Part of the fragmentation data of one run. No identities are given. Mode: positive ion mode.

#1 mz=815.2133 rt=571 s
355.0707 999
239.0960 656
356.0696 502
299.0605 476
221.0842 402
184.0714 332
357.0732 229
222.0902 228
281.0542 228
167.0548 224
149.0429 176
147.0631 161
207.0326 152
173.1548 147

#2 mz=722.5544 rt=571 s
308.1525 999
262.1446 447
244.1311 190
326.1635 154
551.4911 126
263.1542 124
234.1456 111
288.1248 107
719.5294 102
720.5306 98
216.1402 92
281.1583 92
290.1351 92
182.0818 86

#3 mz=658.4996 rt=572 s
658.4976 999
656.4863 437
544.3583 205
546.3732 122
432.2340 101
545.3572 64
547.3806 54
434.2541 47
548.3812 34
414.2273 33
435.2609 24
370.2411 24
320.1123 22
500.3775 22

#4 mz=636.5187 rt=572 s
264.1214 999
262.1075 471
192.1396 300
220.1004 249
190.1257 218
280.1230 177
236.1250 151
163.1097 139
237.1331 112
265.1267 109
218.1203 106
216.1010 84
225.0726 77
234.1120 67

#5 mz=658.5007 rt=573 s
658.5030 999
656.4854 409
546.3787 313
544.3580 133
547.3735 79
432.2328 54
434.2599 44
433.2469 42
227.0900 34
207.0598 27
242.0883 25
560.4432 24
320.1073 23
211.1354 22

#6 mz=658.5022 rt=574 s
658.5027 999
546.3790 172
547.3848 68
656.4932 63
434.2459 33
288.1297 27
435.2482 27
265.2619 23
173.0808 17
304.1154 17
436.2570 17
655.5031 16
181.0829 16
282.2758 16

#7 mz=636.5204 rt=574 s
264.1230 999
236.1302 227
265.1233 209
190.1218 180
218.1216 153
282.1333 123
192.1416 118
633.5040 104
150.0961 78
163.1075 70
634.4637 57
633.3391 52
220.1365 45
246.1164 43

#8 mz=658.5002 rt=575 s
658.5048 999
546.3809 178
656.4919 97
547.3880 81
434.2558 75
435.2596 45
489.3233 34
137.1279 28
264.2635 27
353.2675 27
352.2887 25
549.3626 25
125.1030 23
305.1355 22

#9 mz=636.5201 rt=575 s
264.1228 999
192.1391 306
633.4976 226
236.1306 193
181.1213 132
163.1108 126
265.1341 113
192.1178 112
190.1293 108
165.1342 95
281.1346 83
168.1091 77
219.1189 75
237.1245 71

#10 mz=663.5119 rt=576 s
663.5120 999
661.4750 138
173.0789 117
281.2649 99
351.2445 69
342.1673 62
563.5067 61
313.2633 60
313.2871 57
507.3229 57
660.5181 56
314.2763 56
660.4732 52
161.1351 49

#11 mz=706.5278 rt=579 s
706.5211 999
177.0883 464
550.4135 463
265.1783 288
337.2370 169
425.3200 147
594.3884 147
548.3894 141
411.3713 139
551.4933 128
178.0892 120
492.3169 107
169.1256 102
336.2185 101

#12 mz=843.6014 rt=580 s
843.6097 999
761.5901 128
731.4804 125
784.5911 123
732.4979 119
783.5448 118
217.1123 102
176.0768 96
257.2400 94
347.2079 92
664.5810 92
783.5959 92
841.5930 92
228.1851 90

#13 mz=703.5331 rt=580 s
177.0870 999
265.1730 923
337.2320 913
193.1174 376
425.3188 290
209.1504 237
353.2611 227
409.2928 179
400.9082 168
157.0974 147
97.1033 145
125.0600 141
249.1061 130
282.2725 130

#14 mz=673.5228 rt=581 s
177.0892 999
337.2366 454
265.1774 325
193.1188 276
338.2374 166
178.0922 109
497.3797 89
575.5040 72
353.2599 62
266.1828 58
409.2958 37
95.0910 36
267.1032 32
249.1460 30

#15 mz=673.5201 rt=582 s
177.0878 999
337.2367 446
193.1200 332
265.1767 324
576.5051 112
425.3205 108
178.0865 72
266.1855 71
194.1178 59
338.2302 59
670.5170 48
207.1373 44
497.3826 44
552.4963 40

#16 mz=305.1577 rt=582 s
305.1545 999
232.8721 180
276.9716 176
167.9842 120
223.8767 120
179.0580 113
251.8931 89
168.9962 70
238.9056 54

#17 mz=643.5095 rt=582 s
177.0876 999
337.2339 469
193.1194 342
497.3795 186
178.0901 110
338.2396 74
353.2674 72
265.1754 59
498.3719 45
179.1044 41
354.2674 38
207.1146 37
249.1625 37
640.4237 31

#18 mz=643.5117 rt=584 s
177.0881 999
193.1196 666
337.2359 530
497.3802 238
178.0918 107
640.9180 61
209.1497 58
235.1664 56
194.1693 55
330.1798 51
365.1952 45
194.1215 44
470.8165 43
265.1848 42

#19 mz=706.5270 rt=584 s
706.5244 999
550.4137 194
594.3928 164
95.0916 161
133.1034 151
703.4567 144
344.1913 131
436.2641 125
179.1122 124
363.3411 119
137.0582 117
448.3417 116
392.2824 114
703.5642 114

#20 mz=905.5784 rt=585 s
905.5806 999
627.2811 979
628.2828 587
626.2731 506
567.2555 305
902.6199 220
901.5743 168
225.1082 163
602.5274 156
903.5623 156
213.1625 154
657.9175 153
903.6537 151
169.0866 148

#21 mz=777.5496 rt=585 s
777.5481 999
184.0726 368
521.3309 322
497.3114 233
775.5316 219
467.3847 159
325.1534 135
575.5015 135
423.3703 126
299.0661 120
422.4022 120
498.3925 120
433.3453 117
324.1586 115

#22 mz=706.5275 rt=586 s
706.5316 999
288.1214 233
548.3944 180
594.4124 170
474.3423 158
594.3835 151
595.4054 145
165.0988 123
355.2469 119
362.2019 107
439.2940 105
492.3232 105
141.1301 103
483.3173 96

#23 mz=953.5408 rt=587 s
563.2262 999
675.3514 657
564.2303 608
619.2899 545
731.4110 400
527.2949 355
415.1731 284
163.1141 243
471.2382 197
416.1924 187
676.3697 179
676.3252 178
732.4225 176
159.0791 154

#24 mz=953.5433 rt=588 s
563.2280 999
619.2851 765
731.4165 419
675.3616 341
620.2927 318
564.2336 295
415.1801 291
163.1107 184
205.1232 182
732.4294 173
676.3545 141
177.1232 139
471.2319 130
107.0528 112

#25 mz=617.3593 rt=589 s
219.1729 999
351.1295 457
220.1771 327
477.2603 289
335.0938 251
291.1013 235
336.1188 233
333.1165 204
353.3539 194
163.1151 182
589.8189 154
334.1215 137
569.3020 131
338.1149 123

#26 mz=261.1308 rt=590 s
261.1328 999
172.9132 123
156.0960 109
183.0859 105
137.0715 84
202.1335 84
198.0999 76

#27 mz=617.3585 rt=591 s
219.1712 999
334.3112 235
351.1282 225
220.1788 220
336.1207 208
615.5783 200
146.0605 165
259.1666 151
335.0977 150
351.3373 131
540.0034 124
341.2972 111
179.0665 108
351.3667 107

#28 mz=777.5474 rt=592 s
777.5475 999
775.5359 451
717.5325 244
184.0755 226
267.0835 138
265.0653 131
718.5355 127
665.4354 126
249.0760 117
342.1787 91
391.2485 90
285.0998 85
720.9056 84
591.3547 83

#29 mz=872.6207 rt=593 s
872.6228 999
870.5987 120
813.5886 80
290.1695 78
288.1768 49
272.1617 44
812.5761 40
105.0514 38
338.2848 37
592.2604 36
274.1288 36
764.6184 36
184.0743 35
593.2786 35

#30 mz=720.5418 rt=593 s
720.5386 999
608.4135 772
496.2886 326
609.4193 214
278.1378 196
548.3947 194
436.2701 132
497.2993 130
260.1295 100
324.1455 80
566.4268 69
454.2828 66
437.2761 65
411.3619 63

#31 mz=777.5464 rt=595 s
777.5457 999
775.5489 429
511.3571 379
184.0767 367
774.5995 345
267.0859 317
512.3582 238
219.1685 157
221.0768 148
268.0843 133
195.1039 132
560.4457 123
608.4702 123
201.0647 116

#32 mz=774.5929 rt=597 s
774.5934 999
511.3574 681
184.0733 599
512.3522 544
219.1758 435
497.3383 311
293.1946 298
267.0888 263
513.3694 244
441.2838 215
186.0764 207
391.2724 200
111.0794 194
757.6024 185

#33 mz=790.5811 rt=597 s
790.5778 999
787.5919 255
786.5840 213
678.4616 140
180.1086 104
217.1971 88
788.5884 88
619.4587 87
438.0876 85
137.0647 84
281.1037 84
389.3092 84
621.5244 84
223.0643 83

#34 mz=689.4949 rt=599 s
689.4938 999
577.3703 398
578.3665 118
465.2478 86
179.1143 60
687.6158 54
191.1077 49
173.0980 47
319.2859 46
576.5103 45
411.3596 44
579.3784 42
521.3037 37
575.4982 35

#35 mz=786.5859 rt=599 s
786.5816 999
784.5645 411
184.0754 167
675.4616 157
575.4954 136
784.4942 99
674.4580 98
784.6814 88
562.2449 65
325.2107 65
325.1325 64
622.2574 56
568.4451 55
733.0350 51

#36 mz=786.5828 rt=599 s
786.5866 999
784.5794 112
674.4744 81
184.0734 73
784.1239 45
561.3105 42
784.4850 39
504.2362 39
185.0867 36
118.0937 34
167.9792 34
200.0998 33
575.5033 32
783.7350 31

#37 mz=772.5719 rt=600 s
772.5635 999
335.2204 734
184.0731 505
391.2870 418
336.2257 358
769.6713 186
319.2627 185
151.0767 170
519.3636 164
239.0745 156
769.6161 155
267.0482 151
324.1703 148
574.4909 142

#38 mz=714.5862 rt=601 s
241.0748 999
573.4943 334
197.0805 299
575.5034 290
180.0742 250
221.0434 233
676.5657 230
239.0569 214
650.5645 208
259.0815 206
137.0595 201
298.2745 179
549.5585 179
325.1465 164

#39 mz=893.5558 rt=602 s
539.2451 999
540.2441 395
893.5543 256
615.2562 205
541.2427 67
616.2659 63
522.0436 57
570.2700 49
540.3004 48
477.2511 42
131.0859 39
356.9626 39
334.9887 37
584.2457 37

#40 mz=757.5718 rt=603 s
757.5651 999
645.4365 197
544.3666 136
515.3820 115
432.2421 112
646.4360 98
516.3866 74
433.3354 66
419.2338 57
205.1636 52
702.5921 49
146.9824 45
130.1597 44
431.2606 41

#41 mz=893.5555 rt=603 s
539.2434 999
540.2482 273
615.2546 183
541.2537 84
614.2519 64
583.2264 55
616.2619 50
539.1644 41
520.2272 36
221.1071 33
891.6492 31
845.9728 30
542.2152 29
712.4907 29

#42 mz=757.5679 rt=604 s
757.5687 999
645.4418 135
517.3936 81
621.4831 68
184.0709 62
516.3927 59
432.2338 51
533.3135 49
544.4423 48
431.2487 47
433.2393 46
725.6569 45
190.1707 44
266.1129 44

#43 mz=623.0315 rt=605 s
540.0078 999
623.0328 886
558.0181 323
477.9880 320
476.0005 257
393.9725 222
413.9770 165
455.9841 149
415.9691 122
331.9544 117
478.9656 104
353.9517 77
291.9433 70
457.9815 64

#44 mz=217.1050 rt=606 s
217.1032 999
177.1201 228
119.0864 120
130.0446 115
174.0983 115
106.0383 106
135.9271 101
133.9286 86
151.9438 86
134.0217 67

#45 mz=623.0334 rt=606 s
540.0067 999
623.0303 972
477.9911 393
558.0126 320
475.9918 235
455.9901 173
541.0063 139
393.9741 123
331.9551 101
351.9644 98
415.9714 93
289.9485 86
478.9889 60
212.9125 56

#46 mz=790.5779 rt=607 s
790.5668 999
786.5912 326
787.5980 230
577.3656 227
575.5050 210
279.0891 157
678.4563 132
758.5831 118
788.8317 110
734.4339 99
116.0803 97
281.1421 97
105.0678 95
674.4380 93

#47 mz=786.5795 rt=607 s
786.5814 999
784.5573 725
184.0724 611
575.5040 429
548.3923 317
672.4434 272
151.1540 227
137.1057 217
146.9816 197
116.0714 189
576.4675 187
439.8058 184
639.4694 174
454.2017 167

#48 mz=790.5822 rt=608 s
790.5772 999
787.5829 109
678.4504 96
279.0896 93
786.5426 90
788.5847 73
575.5078 65
787.0557 62
680.4085 58
436.2602 53
135.1162 50
413.3047 50
715.5717 47
679.4698 45

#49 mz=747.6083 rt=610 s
747.6071 999
195.0037 359
237.1973 129
745.5604 116
139.1239 113
637.4096 113
745.5280 113
477.1932 111
184.0830 110
253.2067 107
189.0089 91
744.5977 89
551.5332 88
97.0997 86

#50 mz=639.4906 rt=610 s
639.4907 999
250.2023 171
337.2709 170
619.5114 170
277.2135 156
319.3057 124
377.0799 117
327.1896 110
359.2606 106
426.2958 95
637.4526 94
279.2310 90
595.3396 87
130.1203 72

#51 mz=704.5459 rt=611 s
322.1660 999
286.1426 928
304.1516 550
434.2861 509
323.1726 440
435.2909 422
245.1178 405
287.1429 387
190.1215 275
281.1577 273
350.1655 270
533.3757 230
592.4357 214
279.1924 208

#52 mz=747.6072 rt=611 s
747.6052 999
195.0018 514
688.6127 117
255.2300 110
299.2168 110
254.0680 105
745.5817 105
552.5336 104
573.4985 102
744.5385 99
696.2089 97
208.0137 96
477.1691 96
289.0082 93

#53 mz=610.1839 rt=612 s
355.0697 999
299.0591 545
285.0097 538
418.9918 418
356.0773 332
357.0616 321
221.0831 304
266.9967 295
239.0989 289
401.9874 283
281.0515 255
400.9893 200
149.0481 177
359.0341 156

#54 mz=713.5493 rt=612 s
433.3081 999
713.5428 519
280.2700 272
262.2529 261
434.3121 195
671.4223 115
693.6417 109
692.6553 106
433.2407 99
695.4641 97
263.2484 96
264.2352 96
259.2177 95
291.2153 94

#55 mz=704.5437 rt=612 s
322.1674 999
286.1442 884
304.1539 779
434.2890 718
350.1576 655
190.1255 460
462.2804 436
245.1247 296
273.1014 236
351.1747 236
276.1544 232
591.3840 215
351.1553 207
188.1086 200

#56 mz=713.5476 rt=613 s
433.3008 999
713.5427 711
434.3067 364
692.6463 278
316.2851 208
693.6677 183
675.6678 116
123.1152 106
694.6583 102
575.5122 101
620.4656 90
482.4585 89
262.2510 87
263.2446 87

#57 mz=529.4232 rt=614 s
529.4196 999
497.3943 878
498.3994 482
175.1516 99
527.3684 87
361.0703 86
377.8030 80
374.0491 79
490.8320 73
231.9224 71
213.9163 70
246.2286 68
500.9565 67
277.9051 65

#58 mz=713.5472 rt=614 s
433.3056 999
713.5508 527
434.3158 287
280.2709 269
692.6551 126
575.4932 120
245.2334 116
693.6577 108
615.4821 98
262.2604 97
671.4083 95
573.5095 86
710.5726 86
697.9332 84

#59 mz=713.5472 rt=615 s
433.3031 999
713.5430 888
434.3146 593
693.6509 330
298.2714 233
262.2547 209
281.2657 194
280.2618 166
622.0186 151
416.2495 130
319.1729 128
695.5456 127
133.0960 125
390.3566 125

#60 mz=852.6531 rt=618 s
852.6628 999
784.4877 225
356.0689 213
589.0891 187
849.5055 160
189.1709 154
117.9516 153
583.7068 151
339.2919 149
578.0731 147
151.0367 146
594.5081 146
849.7498 142
241.0965 139

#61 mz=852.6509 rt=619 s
852.6549 999
848.1143 111
621.0547 92
225.0326 90
732.6307 87
163.1290 86
336.2589 85
851.1280 85
584.3877 84
591.2931 84
850.6247 84
735.5917 79
675.9335 78
639.5134 75

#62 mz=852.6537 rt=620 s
852.6465 999
192.1380 162
357.0748 158
302.0748 138
685.4430 138
327.1678 125
753.1754 125
669.3202 114
715.5822 113
259.9107 111
279.1420 110
409.3804 110
352.1608 107
569.0546 104

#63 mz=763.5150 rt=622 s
101.0715 999
664.3132 216
164.0111 178
99.1030 122
99.0577 108
662.3155 97
111.1187 87
761.5800 84
102.1232 82
599.5173 82
120.9608 75
719.4604 72
153.1234 67
608.2587 64

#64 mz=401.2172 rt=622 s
352.6772 999
353.1813 739
353.6769 583
354.1826 262
246.0934 215
297.1219 176
355.1788 138
117.9621 135
264.0988 130
115.9590 116
368.9875 116
228.0498 113
219.0567 112
361.6903 105

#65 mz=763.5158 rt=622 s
101.0724 999
664.3123 219
164.0080 204
666.3346 142
607.3882 132
102.0722 112
622.4922 89
621.4905 82
280.1642 79
599.4998 77
432.1125 72
182.0200 69
102.1259 66
683.5602 62

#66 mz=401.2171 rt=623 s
352.6815 999
191.1427 294
354.1795 284
353.1761 258
117.9582 241
319.9753 217
115.9708 173
317.1287 155
288.9699 152
399.3140 141
399.1307 129
371.1232 117
353.6801 113
326.1529 110

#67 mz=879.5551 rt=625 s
217.1045 999
218.1024 121
214.1462 60
215.1308 54
257.2386 48
271.2460 45
595.3934 44
749.6393 44
241.2025 43
243.9482 43
175.1758 42
219.1170 41
249.0892 41
221.1955 40

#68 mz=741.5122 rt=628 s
741.5071 999
599.5035 296
600.5017 145
601.5126 62
304.9801 60
95.0963 59
306.2726 59
178.9354 57
265.1942 56
544.2139 55
272.2460 51
694.4615 51
560.5078 49
370.2334 49

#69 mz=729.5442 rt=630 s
685.4337 999
686.4362 852
433.3053 270
687.4388 188
727.4655 122
727.5510 61
433.3573 57
434.3226 57
727.9659 56
449.2042 50
663.5524 46
344.1959 46
189.0166 45
319.2205 45

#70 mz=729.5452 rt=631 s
685.4323 999
686.4362 702
729.5471 223
433.3074 140
663.5575 97
727.4786 84
434.3087 69
589.4705 69
727.5719 67
686.5168 61
221.0759 56
306.2836 55
727.5292 55
433.3813 55

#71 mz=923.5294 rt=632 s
569.2057 999
570.2257 266
461.2220 225
107.9736 201
646.2343 195
158.9550 180
920.6369 180
725.4873 158
884.5347 158
691.5903 154
714.5099 143
659.5631 139
557.1863 137
505.2581 135

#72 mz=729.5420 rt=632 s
685.4374 999
686.4368 629
687.4437 198
433.3072 189
727.4926 135
304.9959 92
727.5700 88
727.9903 88
727.4418 81
177.0262 79
205.1258 75
139.0008 74
241.1524 72
252.1886 70

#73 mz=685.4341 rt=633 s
685.4317 999
615.4880 459
616.4916 290
617.4955 81
682.2732 66
239.2375 62
622.5654 61
132.9856 53
415.0424 43
585.4899 39
625.3088 39
564.5103 38
396.2769 38
604.0162 38

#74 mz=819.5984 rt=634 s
819.5924 999
817.5701 287
226.9530 256
705.4523 160
127.0328 146
529.1895 144
277.1328 138
720.9238 133
817.6581 127
614.6336 125
259.2412 124
382.1229 124
244.0062 118
561.4142 115

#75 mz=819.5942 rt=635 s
819.5969 999
817.5840 363
705.4570 105
708.4553 97
536.3577 95
511.2933 92
505.3514 88
725.4673 87
816.5580 76
539.2755 70
545.0554 70
552.4965 70
209.1156 68
604.1403 67

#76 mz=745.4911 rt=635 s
195.0059 999
551.5108 324
743.5306 270
552.5253 175
107.0908 158
573.4924 154
263.1322 153
206.9721 142
690.8990 134
316.2656 131
742.4965 131
618.4796 127
663.4607 125
125.1273 124

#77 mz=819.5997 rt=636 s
819.5908 999
817.5723 258
707.4565 164
662.3268 130
439.2236 109
561.3665 108
815.6235 101
388.2781 98
616.5092 98
740.9996 95
241.0434 90
815.0280 90
546.3511 88
177.1679 86

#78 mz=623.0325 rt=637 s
623.0341 999
540.0144 852
455.9931 357
477.9854 322
558.0117 245
413.9783 212
416.9506 212
333.9463 169
415.9735 167
475.9955 157
351.9587 142
349.9678 136
391.9753 132
311.9408 131

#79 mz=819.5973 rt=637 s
819.5895 999
817.5762 245
217.1186 154
457.3018 146
782.5927 143
649.3167 129
707.4081 124
268.1310 118
706.4417 116
697.6099 113
817.4423 113
817.6277 112
321.2419 107
115.9659 105

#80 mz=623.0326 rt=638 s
623.0344 999
540.0013 977
477.9925 646
351.9585 370
455.9820 322
289.9451 311
475.9813 278
331.9464 255
393.9611 208
558.0084 205
292.9255 163
415.9672 150
243.9387 132
254.9229 120

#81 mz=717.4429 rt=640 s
717.4391 999
461.2021 659
437.2012 563
599.5020 300
567.2071 296
353.2545 273
163.1479 270
418.9857 266
317.2497 256
647.3459 253
142.9469 246
343.0145 240
534.4407 233
669.9916 220

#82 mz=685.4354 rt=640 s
685.4403 999
615.4973 680
616.4962 459
683.6049 190
617.4865 172
683.5260 144
115.0892 129
337.2782 122
359.0175 115
617.5365 102
310.3154 100
577.3499 90
269.0058 87
117.9593 85

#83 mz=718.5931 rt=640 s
718.5954 999
461.2081 152
462.3261 109
320.1609 103
229.0632 100
716.5959 95
233.0151 90
255.2214 90
653.5317 83
576.4865 81
599.4890 81
213.0239 79
652.5306 79
251.1793 76

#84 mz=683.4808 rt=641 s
615.4933 999
616.5040 679
464.4391 363
115.9676 360
163.1467 353
617.5018 286
353.3548 246
199.9975 235
585.4967 222
681.2653 222
680.5567 212
608.4059 205
607.3823 198
237.0679 195

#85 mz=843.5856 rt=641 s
843.5878 999
665.6351 228
683.6362 176
173.1392 159
840.8719 155
841.5948 137
410.9669 119
518.9263 117
718.5970 113
682.6378 108
280.2758 100
485.3488 99
775.6658 98
641.5120 94

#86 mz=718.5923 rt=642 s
718.5969 999
461.1950 54
163.1481 41
201.1622 40
437.2054 40
715.5641 32
550.9993 30
716.5719 30
632.2646 27
520.4705 27
538.1187 26
513.6719 25
680.9867 25
463.3010 25

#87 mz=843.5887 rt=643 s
843.5878 999
664.6078 389
158.9664 225
684.6271 221
568.2086 210
185.0773 197
708.3815 190
683.6360 188
591.3543 169
665.6284 164
708.2927 164
675.4738 160
551.4969 158
281.2713 156

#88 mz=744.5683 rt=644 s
195.0041 999
676.5905 899
677.5818 722
741.4980 428
742.5225 360
600.5041 258
551.4951 203
678.5848 191
408.3069 158
574.4999 158
225.1073 155
335.0209 155
721.4819 139
415.2827 136

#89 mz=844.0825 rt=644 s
682.6337 999
840.5320 605
106.9685 572
664.6415 516
226.9747 433
732.9427 433
205.1963 383
663.6177 372
646.5663 361
647.6165 361
776.6583 350
375.1012 333
666.6401 322
423.3582 316

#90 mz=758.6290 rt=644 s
691.6434 999
650.4639 575
436.2944 530
690.6385 473
476.3333 440
621.4747 424
690.5612 420
434.2686 408
390.2582 387
287.0479 367
595.4501 367
676.5567 347
248.0410 339
429.0827 334

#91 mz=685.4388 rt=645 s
685.4364 999
616.4989 350
615.5067 218
615.5342 171
360.0223 155
191.1783 128
225.1341 117
430.0777 117
359.0223 114
683.6440 114
240.0932 113
299.0749 112
341.0394 112
548.2755 110

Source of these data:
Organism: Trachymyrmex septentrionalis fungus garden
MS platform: maXis
Study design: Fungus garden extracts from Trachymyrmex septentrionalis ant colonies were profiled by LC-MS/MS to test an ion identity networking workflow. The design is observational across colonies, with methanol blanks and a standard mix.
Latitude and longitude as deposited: 34.58 N, 78.45 W
Method: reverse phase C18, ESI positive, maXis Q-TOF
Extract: dichloromethane-methanol 2:1
Material: fungus garden
Project: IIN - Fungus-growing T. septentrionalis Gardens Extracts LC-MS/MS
